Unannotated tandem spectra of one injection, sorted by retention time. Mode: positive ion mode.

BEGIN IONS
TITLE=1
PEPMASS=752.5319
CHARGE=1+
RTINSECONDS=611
85.0288 5
91.0570 5
95.0858 5
228.8387 5
236.1493 35
363.2527 7
437.2666 11
500.3912 7
532.3836 6
665.4742 100
678.5060 17
END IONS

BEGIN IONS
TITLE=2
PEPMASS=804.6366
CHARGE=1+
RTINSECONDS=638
84.0809 7
144.1018 11
236.1494 79
331.2637 21
337.6995 5
397.2850 7
456.3692 18
474.3788 36
542.8312 6
566.4042 12
804.6369 100
END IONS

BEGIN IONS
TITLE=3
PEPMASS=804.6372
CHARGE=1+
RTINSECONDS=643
84.0808 4
95.0856 3
105.0408 3
113.0605 3
144.1016 12
179.1431 3
236.1494 73
238.2644 2
277.2916 2
331.2640 13
456.3686 16
474.3789 31
548.3964 6
566.4033 10
804.6379 100
END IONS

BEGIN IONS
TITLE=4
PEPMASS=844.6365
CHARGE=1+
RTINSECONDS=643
113.0597 9
138.8431 5
174.9141 6
202.0050 5
483.3043 7
723.5549 7
739.5455 23
741.5656 7
757.5579 100
776.5370 40
785.5489 18
844.6244 47
END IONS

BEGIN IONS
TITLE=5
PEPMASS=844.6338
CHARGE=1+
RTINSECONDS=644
91.8642 7
91.8690 7
113.0601 5
123.0813 4
261.9426 4
264.0547 5
469.4959 5
483.3095 5
554.5960 5
604.1538 6
723.5585 5
739.5511 32
741.5635 8
757.5587 100
776.5364 34
785.5538 18
END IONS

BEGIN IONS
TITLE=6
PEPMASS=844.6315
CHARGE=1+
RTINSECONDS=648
113.0601 4
193.8930 4
371.2578 8
483.3105 8
559.7812 5
633.8122 5
739.5483 26
741.5615 13
757.5583 100
761.4420 4
776.5356 14
785.5518 17
844.6243 48
END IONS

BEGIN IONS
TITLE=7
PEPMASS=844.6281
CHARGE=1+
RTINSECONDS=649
83.0048 3
85.0286 4
122.1269 3
132.0733 3
371.2549 8
387.3521 4
483.3109 5
501.3176 8
515.1392 4
562.0281 4
714.7595 4
723.5551 7
739.5466 28
741.5612 8
757.5594 100
785.5571 21
844.6247 46
END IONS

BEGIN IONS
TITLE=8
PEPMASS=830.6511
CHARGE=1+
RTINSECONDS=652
91.8702 9
119.9382 4
144.1025 12
150.8077 4
205.8860 5
236.1275 8
236.1496 81
331.2637 12
473.2539 5
482.3828 14
500.3947 42
519.8716 5
544.6095 5
566.4037 13
743.5198 8
830.6508 100
END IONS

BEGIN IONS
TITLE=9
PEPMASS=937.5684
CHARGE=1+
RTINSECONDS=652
282.1359 3
297.1603 5
298.1675 4
529.2478 16
544.2300 6
557.2394 12
585.2350 14
589.2639 6
617.2607 100
895.5580 13
END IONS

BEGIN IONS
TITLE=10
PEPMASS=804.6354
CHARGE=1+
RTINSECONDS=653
84.0810 5
91.8670 6
113.0601 3
130.0867 3
144.1018 16
162.1123 3
179.1431 4
236.1493 94
274.9576 3
331.2632 14
456.3684 22
474.3795 42
548.3965 10
566.4034 10
804.6356 100
END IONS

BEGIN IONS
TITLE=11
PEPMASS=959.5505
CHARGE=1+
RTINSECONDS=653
91.8672 3
487.1746 4
502.2014 7
517.2226 4
523.2340 13
527.2055 6
530.1934 6
544.2086 4
545.2163 100
563.2258 17
567.2279 8
577.2430 4
589.2068 5
599.2504 13
605.2383 17
649.2269 76
681.2521 39
959.5477 40
END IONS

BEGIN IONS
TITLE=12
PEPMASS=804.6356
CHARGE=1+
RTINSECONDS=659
78.8993 5
79.0854 6
96.0699 6
144.1021 16
168.0354 6
195.8934 6
236.1493 95
331.2635 16
456.3681 14
474.3814 34
548.3927 9
566.4030 12
732.9545 8
804.6349 100
END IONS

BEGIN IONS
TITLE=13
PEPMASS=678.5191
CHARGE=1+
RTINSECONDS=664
76.9520 4
96.0563 4
113.0594 7
115.0866 32
217.1927 4
279.8307 4
341.2696 4
363.2508 18
463.1226 4
591.4597 100
604.4902 26
678.5210 53
END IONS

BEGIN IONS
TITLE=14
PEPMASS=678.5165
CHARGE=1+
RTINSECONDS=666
113.0591 4
115.0867 40
116.0902 4
341.2684 6
363.2499 15
591.3663 8
591.4594 100
593.7956 4
604.4930 20
678.5226 54
END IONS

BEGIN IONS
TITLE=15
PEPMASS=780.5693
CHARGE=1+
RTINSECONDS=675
465.2914 8
535.6468 4
693.5057 100
706.5371 16
780.5681 58
END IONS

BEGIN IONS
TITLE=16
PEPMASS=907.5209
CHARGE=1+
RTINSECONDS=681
97.8703 4
112.9929 6
132.0514 5
299.8391 5
381.9264 5
430.8376 5
446.4149 5
490.7341 5
495.1642 7
496.1699 8
541.2062 7
553.2209 18
569.2041 100
597.1975 14
628.2180 21
629.2244 33
695.1039 6
END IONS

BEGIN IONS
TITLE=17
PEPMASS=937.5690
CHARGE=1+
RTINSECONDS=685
253.1337 29
283.1054 5
315.7562 5
389.1731 11
400.1656 15
404.1974 100
431.1844 6
432.1923 18
460.1864 13
481.2211 8
492.2131 98
507.2006 7
523.2328 47
525.2158 6
599.2504 37
609.2338 14
627.2442 96
659.2708 57
END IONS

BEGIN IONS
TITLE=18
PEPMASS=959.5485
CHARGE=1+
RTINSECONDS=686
112.9464 3
309.0848 4
490.1959 4
527.2037 9
545.2164 53
577.2436 23
621.2321 100
649.2252 30
784.2118 4
874.9273 4
927.5241 28
944.7612 4
END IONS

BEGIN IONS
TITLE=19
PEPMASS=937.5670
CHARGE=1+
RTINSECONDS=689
91.8668 13
239.1171 8
253.1331 27
283.1063 8
373.3656 5
389.1747 14
400.1649 14
404.1971 81
432.1899 24
460.1894 12
465.9054 6
492.2135 93
507.2027 11
523.2346 39
599.2481 37
609.2333 9
627.2468 100
659.2711 65
END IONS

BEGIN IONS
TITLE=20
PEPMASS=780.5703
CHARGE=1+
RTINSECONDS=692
113.0594 6
135.1242 7
236.1471 8
438.4523 6
693.5062 100
700.5645 6
706.5377 19
780.5586 48
END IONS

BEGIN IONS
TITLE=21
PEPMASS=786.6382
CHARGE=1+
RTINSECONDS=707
124.0870 100
417.2995 3
699.5529 35
712.5833 6
END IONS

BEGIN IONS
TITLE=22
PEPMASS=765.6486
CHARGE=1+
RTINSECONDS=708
83.0860 3
101.0710 81
102.0746 10
102.1280 4
144.1019 16
145.0625 3
149.1302 3
236.1494 64
236.1713 5
237.1527 20
241.9985 3
394.8687 3
482.3864 11
483.3877 21
500.3951 20
501.3986 28
723.8473 4
765.6464 100
END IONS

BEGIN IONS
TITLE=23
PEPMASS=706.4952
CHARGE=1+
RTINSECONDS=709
327.0784 13
383.1410 31
439.2035 58
495.2662 100
551.3284 53
607.3912 59
663.4540 42
END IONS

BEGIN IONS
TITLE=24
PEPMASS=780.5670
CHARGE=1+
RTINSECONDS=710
79.0217 5
91.8682 11
148.0205 5
380.1211 6
498.3105 9
521.6274 7
693.5055 45
697.9181 7
780.5676 100
END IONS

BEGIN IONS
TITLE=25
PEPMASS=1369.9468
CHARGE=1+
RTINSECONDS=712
91.8675 12
247.9153 7
383.1428 22
384.1407 7
439.2030 50
440.2076 12
459.2639 6
495.2653 100
496.2690 57
551.3288 43
552.3320 33
607.3903 49
608.3975 35
663.4559 55
664.4556 46
707.5371 13
900.7269 6
1200.4259 6
END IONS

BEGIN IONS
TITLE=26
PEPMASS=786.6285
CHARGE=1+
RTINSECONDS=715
85.0286 4
88.0492 6
91.8648 6
91.8694 5
108.0739 4
113.0594 6
124.0869 30
295.0550 4
312.2738 5
322.2502 5
395.3170 5
417.2990 10
532.3494 5
699.5540 100
712.5801 15
786.6200 72
END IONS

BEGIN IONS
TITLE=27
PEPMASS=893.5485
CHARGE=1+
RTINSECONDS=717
481.1894 7
482.1921 14
510.2042 5
539.2419 100
614.2371 10
615.2418 28
893.5453 7
END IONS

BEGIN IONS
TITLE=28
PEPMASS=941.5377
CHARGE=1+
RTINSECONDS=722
362.3886 4
379.9656 4
410.3032 4
499.2126 5
527.2053 100
549.2136 6
559.2327 25
581.2381 37
603.2242 4
608.9590 4
631.2167 15
663.2402 6
859.5416 8
881.5167 17
941.5447 4
END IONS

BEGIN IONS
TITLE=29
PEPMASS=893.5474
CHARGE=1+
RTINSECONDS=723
481.1882 9
482.1905 16
510.2044 3
539.2419 100
555.2213 4
614.2380 14
615.2413 37
893.5532 6
END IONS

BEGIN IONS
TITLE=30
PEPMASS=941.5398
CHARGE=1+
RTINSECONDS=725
499.2091 4
527.2054 100
549.2133 3
559.2317 20
581.2399 34
603.2216 4
631.2165 11
663.2430 6
859.5378 7
881.5193 13
941.5396 11
END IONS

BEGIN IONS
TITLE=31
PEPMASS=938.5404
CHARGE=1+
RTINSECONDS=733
465.7489 3
469.1842 3
513.1750 12
525.2130 30
527.1931 3
555.1880 23
601.2291 100
628.2136 5
660.2386 5
879.5281 4
END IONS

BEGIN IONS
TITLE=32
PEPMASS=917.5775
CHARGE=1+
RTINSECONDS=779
75.0035 5
284.3378 6
323.0052 7
368.2156 7
521.2183 24
537.2471 7
551.2659 23
579.2599 100
581.2396 10
638.2735 17
639.2806 85
917.5750 35
END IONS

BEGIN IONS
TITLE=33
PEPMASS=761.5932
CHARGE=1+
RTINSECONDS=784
116.9237 4
116.9932 3
236.1496 14
237.1516 4
426.8297 4
468.7055 4
536.4141 4
674.5393 13
724.9055 4
761.5940 100
END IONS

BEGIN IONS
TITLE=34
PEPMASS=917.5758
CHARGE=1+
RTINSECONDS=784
89.0989 5
98.1294 5
131.1213 6
133.8862 5
158.8555 5
180.0690 4
214.1345 5
227.0040 5
286.0742 5
313.2731 5
521.2203 19
579.2599 100
581.2391 6
607.2575 9
633.2528 5
638.2716 17
639.2823 70
917.5743 47
END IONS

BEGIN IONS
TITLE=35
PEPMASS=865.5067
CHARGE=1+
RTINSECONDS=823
91.8694 6
262.7461 5
270.9864 14
329.0290 21
583.2509 34
609.2667 19
643.4985 5
730.8986 6
734.2852 5
793.2969 6
865.5067 100
END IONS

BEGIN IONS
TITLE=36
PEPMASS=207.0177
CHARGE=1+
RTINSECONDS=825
115.9641 100
116.9719 6
133.9746 21
156.9908 5
165.1137 4
165.9910 8
184.0015 11
END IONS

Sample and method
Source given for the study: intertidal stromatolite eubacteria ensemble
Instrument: Q Exactive
Preparation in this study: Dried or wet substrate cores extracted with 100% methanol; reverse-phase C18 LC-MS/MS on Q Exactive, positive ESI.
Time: day 1
Extract: methanol (100%)
Material: stromatolite substrate core
Setting: Lower of pool
Method: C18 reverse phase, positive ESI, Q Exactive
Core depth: bottom
Data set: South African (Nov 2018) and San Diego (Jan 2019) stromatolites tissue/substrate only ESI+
